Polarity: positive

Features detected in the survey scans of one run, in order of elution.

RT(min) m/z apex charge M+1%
2.99 130.965 4.8e1 - -
3.00 128.954 3.6e1 - -
3.03 146.059 1.4e1 - -
3.04 261.126 6.0e1 - -
3.05 111.020 1.8e1 - -
3.06 502.126 4.8e1 - -
3.10 229.150 3.9e1 - -
3.11 111.017 1.8e1 - -
3.12 758.179 1.9e1 - -
3.12 135.104 1.2e1 - -
3.13 113.961 5.4e1 - -
3.14 135.095 1.5e1 - -
3.14 115.963 1.2e1 - -
3.16 887.212 1.2e1 - -
3.21 146.065 1.5e1 - -
3.22 115.962 1.3e1 - -
3.23 207.060 4.4e1 - -
3.24 411.093 3.6e1 - -
3.25 128.953 4.2e1 - -
3.25 743.172 2.4e1 - -
3.31 141.955 3.5e1 - -
3.31 130.964 3.6e1 - -
3.32 114.971 1.4e1 - -
3.35 186.953 2.9e1 - -
3.37 568.287 1.4e1 - -
3.37 581.136 4.3e1 - -
3.37 128.953 4.2e1 - -
3.37 141.957 3.3e1 - -
3.37 114.966 1.5e1 - -
3.38 113.965 4.2e1 - -
3.38 145.921 1.3e1 - -
3.40 599.151 5.4e1 1 26
3.43 147.043 5.9e1 - -
3.44 111.017 2.8e1 - -
3.45 128.950 4.8e1 - -
3.47 787.216 6.1e1 - -
3.48 113.963 5.4e1 - -
3.51 114.969 1.4e1 - -
3.53 110.016 1.2e1 - -
3.55 457.109 4.4e1 - -
3.56 117.089 3.5e1 - -
3.56 233.979 2.4e1 - -
3.59 227.086 2.4e1 - -
3.59 295.127 2.7e1 - -
3.59 338.536 2.3e1 - -
3.60 634.060 3.9e1 - -
3.60 611.112 1.3e1 - -
3.61 608.100 6.0e1 - -
3.61 607.599 4.7e1 - -
3.61 680.059 4.7e1 - -
3.61 111.976 1.3e1 - -
3.62 693.068 7.4e1 - -
3.62 603.127 7.0e1 - -
3.62 1215.208 4.6e1 1 80
3.62 318.031 1.9e1 - -
3.63 436.172 5.0e1 - -
3.64 439.188 2.7e1 - -
3.64 468.036 1.6e1 - -
3.66 728.174 2.5e1 - -
3.66 391.096 2.2e1 - -
3.67 727.183 7.7e1 - -
3.69 565.156 2.1e1 - -
3.70 147.046 3.2e1 - -
3.70 158.002 1.4e1 - -
3.70 621.219 1.4e1 - -
3.72 401.149 7.7e1 - -
3.72 743.187 7.5e1 - -
3.72 141.959 2.9e1 - -
3.72 616.265 2.4e1 - -
3.74 457.105 1.2e1 - -
3.75 130.965 4.5e1 - -
3.76 186.952 2.1e1 - -
3.78 265.155 5.0e1 - -
3.80 681.066 6.5e1 - -
3.80 1794.326 4.2e1 - -
3.80 1773.382 3.2e1 - -
3.80 600.114 2.5e1 - -
3.80 924.615 1.9e1 - -
3.80 610.092 1.8e1 - -
3.81 597.134 7.3e1 - -
3.81 607.594 7.2e1 1 62
3.81 680.055 5.9e1 - -
3.81 1796.330 4.2e1 - -
3.81 1740.413 2.0e1 - -
3.81 597.144 7.2e1 - -
3.81 604.131 3.4e1 - -
3.81 1764.396 1.5e1 - -
3.82 407.157 2.5e1 - -
3.82 629.118 1.9e1 - -
3.83 461.096 2.3e1 - -
3.84 727.194 7.9e1 - -
3.86 1162.294 6.2e1 - -
3.86 113.961 3.5e1 - -
3.86 318.033 2.4e1 - -
3.86 635.060 7.0e1 - -
3.86 338.540 2.8e1 - -
3.86 1795.341 1.7e1 - -
3.86 339.545 1.3e1 - -
3.88 600.098 4.3e1 - -
3.88 1199.205 3.7e1 - -
3.88 207.132 3.7e1 - -
3.88 189.120 1.7e1 - -
3.89 341.140 5.3e1 - -
3.89 1168.270 1.3e1 - -
3.90 708.062 1.2e1 - -
3.92 524.153 2.5e1 - -
3.92 1276.189 2.0e1 - -
3.92 427.170 1.4e1 - -
3.93 627.151 3.2e1 - -
3.93 401.145 1.6e1 - -
3.93 1243.284 1.6e1 - -
3.93 443.122 1.6e1 - -
3.94 666.084 3.8e1 - -
3.95 609.136 5.5e1 - -
3.95 141.956 2.9e1 - -
3.95 545.035 2.3e1 - -
3.96 158.957 6.6e1 - -
3.96 787.196 5.9e1 - -
3.96 186.956 3.4e1 - -
3.96 158.005 1.4e1 - -
3.97 130.965 3.9e1 - -
3.98 147.039 2.5e1 - -
3.99 291.172 7.6e1 - -
3.99 593.159 1.9e1 - -
3.99 580.126 1.7e1 - -
3.99 349.143 1.4e1 - -
4.00 111.018 2.1e1 - -
4.02 128.950 4.3e1 - -
4.03 209.153 4.4e1 - -
4.03 112.014 1.3e1 - -
4.06 1747.336 7.8e1 1 70
4.06 592.102 7.4e1 - -
4.06 664.065 6.9e1 - -
4.06 665.074 6.9e1 - -
4.06 452.219 3.3e1 1 42
4.06 603.099 3.2e1 - -
4.07 1152.264 3.9e1 - -
4.07 445.108 3.7e1 - -
4.07 1975.993 3.7e1 - -
4.07 1976.500 3.0e1 - -
4.08 1522.245 2.1e1 - -
4.08 529.135 2.0e1 - -
4.08 604.086 1.3e1 - -
4.08 958.118 5.0e1 - -
4.08 564.192 3.3e1 - -
4.08 478.559 2.1e1 - -
4.09 1294.175 7.3e1 1 100
4.09 677.130 5.4e1 - -
4.09 958.140 4.3e1 - -
4.09 582.144 1.4e1 - -
4.10 293.064 4.9e1 - -
4.10 481.964 2.3e1 - -
4.11 612.165 5.1e1 - -
4.11 581.149 4.1e1 - -
4.13 151.040 5.2e1 - -
4.13 431.089 5.0e1 - -
4.13 141.957 2.3e1 - -
4.13 579.148 1.7e1 - -
4.15 774.187 4.8e1 - -
4.16 618.060 7.9e1 - -
4.16 1182.204 7.8e1 - -
4.16 667.071 1.7e1 - -
4.17 1151.267 7.5e1 1 49
4.17 619.065 6.1e1 - -
4.17 1130.302 5.5e1 - -
4.17 664.067 5.2e1 - -
4.17 567.817 3.8e1 - -
4.17 591.597 3.4e1 - -
4.18 659.086 1.7e1 - -
4.19 303.139 7.1e1 - -
4.19 563.201 3.9e1 - -
4.19 644.281 1.6e1 - -
4.20 159.097 2.4e1 - -
4.22 177.048 4.7e1 - -
4.24 186.952 2.7e1 - -
4.24 158.001 1.2e1 - -
4.25 757.203 3.3e1 - -
4.26 111.017 3.2e1 - -
4.26 168.063 2.7e1 - -
4.29 449.099 5.2e1 - -
4.29 362.104 1.3e1 - -
4.30 325.035 1.8e1 - -
4.30 636.234 5.7e1 - -
4.30 536.219 4.9e1 - -
4.30 552.305 4.4e1 - -
4.30 141.957 3.2e1 - -
4.30 690.090 1.3e1 - -
4.31 435.225 2.8e1 - -
4.31 599.658 1.3e1 - -
4.33 577.138 4.8e1 - -
4.33 114.969 1.5e1 - -
4.34 483.210 1.4e1 - -
4.35 611.159 5.7e1 - -
4.35 130.967 4.2e1 - -
4.36 579.158 4.2e1 - -
4.38 114.972 1.5e1 - -
4.39 105.031 5.2e1 - -
4.39 1566.287 4.9e1 - -
4.39 518.202 4.1e1 - -
4.39 411.062 2.3e1 - -
